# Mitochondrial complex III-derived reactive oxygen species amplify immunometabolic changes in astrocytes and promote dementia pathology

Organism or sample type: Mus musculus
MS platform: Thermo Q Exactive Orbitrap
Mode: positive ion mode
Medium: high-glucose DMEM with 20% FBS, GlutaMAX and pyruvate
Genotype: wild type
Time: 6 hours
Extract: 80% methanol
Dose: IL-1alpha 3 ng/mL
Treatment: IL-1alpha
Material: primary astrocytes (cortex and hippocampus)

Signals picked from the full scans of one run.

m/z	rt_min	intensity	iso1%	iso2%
85.076	0.10	7.4e5	-	-
83.060	0.67	4.9e6	-	-
74.060	0.87	6.3e5	-	-
124.087	0.89	2.9e6	7	1
81.045	0.89	1.9e6	-	-
85.076	0.89	7.9e5	-	-
83.060	0.91	6.1e6	-	-
122.071	0.95	7.1e5	6	-
140.082	0.95	7.1e5	-	-
137.082	0.95	6.2e5	6	22
217.119	0.95	4.7e5	-	-
83.060	1.06	5.4e6	-	-
81.045	1.15	1.9e6	-	-
101.071	1.32	1.6e6	4	-
112.087	1.32	1.4e6	6	-
98.071	1.32	1.3e6	-	-
97.076	1.32	8.8e5	-	-
73.076	1.32	6.0e5	-	-
125.082	1.32	5.7e5	-	-
112.087	1.55	6.2e5	-	-
137.082	1.55	4.9e5	-	-
553.389	1.70	7.3e5	36	-
680.479	1.72	1.8e6	-	-
663.452	1.72	1.3e6	44	13
576.465	1.72	7.9e5	40	-
721.505	1.72	7.5e5	53	-
83.060	1.74	9.4e6	-	-
531.407	1.78	1.4e7	35	5
391.283	1.78	6.5e6	26	4
589.460	1.78	2.8e6	38	6
149.023	1.78	7.6e5	-	-
681.482	1.78	7.4e5	-	-
856.582	1.78	5.4e5	54	-
760.583	1.80	1.8e7	45	12
808.583	1.80	1.4e7	49	-
782.567	1.80	1.4e7	47	22
732.552	1.80	1.2e7	46	29
810.597	1.80	7.8e6	46	21
758.568	1.80	6.5e6	45	-
806.567	1.80	5.4e6	54	-
786.599	1.80	3.8e6	48	-
780.552	1.80	3.2e6	48	-
730.536	1.80	2.9e6	43	-
834.598	1.80	2.3e6	48	-
706.537	1.80	2.3e6	40	10
832.582	1.80	1.8e6	51	-
836.613	1.80	1.6e6	50	29
746.567	1.80	1.2e6	52	17
704.521	1.80	1.2e6	41	-
768.551	1.80	1.2e6	56	23
756.552	1.80	1.1e6	44	-
794.603	1.80	1.1e6	51	25
804.551	1.80	1.0e6	50	-
766.535	1.80	9.9e5	45	-
754.536	1.80	9.4e5	48	-
766.572	1.80	9.0e5	57	-
750.540	1.80	8.8e5	49	-
794.566	1.80	7.8e5	53	-
792.588	1.80	7.7e5	68	-
84.508	1.80	7.7e5	-	-
830.566	1.80	7.6e5	56	-
768.587	1.80	7.5e5	39	21
718.536	1.80	7.2e5	60	-
796.581	1.80	6.3e5	50	-
86.951	1.80	5.9e5	-	-
89.841	1.80	5.9e5	-	-
764.520	1.80	5.7e5	50	-
724.525	1.80	5.6e5	49	23
720.552	1.80	5.6e5	45	-
744.552	1.80	5.5e5	43	-
790.535	1.80	5.5e5	55	-
81.393	1.80	5.3e5	-	-
728.521	1.80	5.3e5	62	-
792.550	1.80	5.2e5	62	-
858.598	1.80	5.1e5	46	-
740.521	1.80	4.7e5	40	-
772.583	1.80	4.7e5	42	-
774.541	1.80	4.7e5	46	-
752.556	1.80	4.6e5	59	23
778.536	1.80	4.5e5	48	-
836.544	1.80	4.5e5	40	-
81.045	1.84	2.2e6	-	-
84.064	1.84	5.3e5	-	-
473.264	1.86	4.6e5	28	-
703.573	1.90	2.5e6	44	12
414.284	1.90	1.1e6	31	-
701.558	1.90	1.1e6	45	-
432.237	1.90	5.0e5	26	-
415.211	1.90	4.6e5	30	-
83.060	1.98	7.5e6	-	-
524.370	2.08	2.7e6	29	6
163.133	2.08	2.5e6	-	-
426.357	2.08	1.2e6	27	-
74.060	2.17	4.5e5	-	-
522.354	2.19	1.8e6	28	-
400.341	2.19	9.2e5	26	4
544.338	2.19	5.5e5	-	-
497.342	2.21	1.4e6	17	-
398.326	2.21	5.4e5	24	-
124.087	2.25	1.3e6	7	-
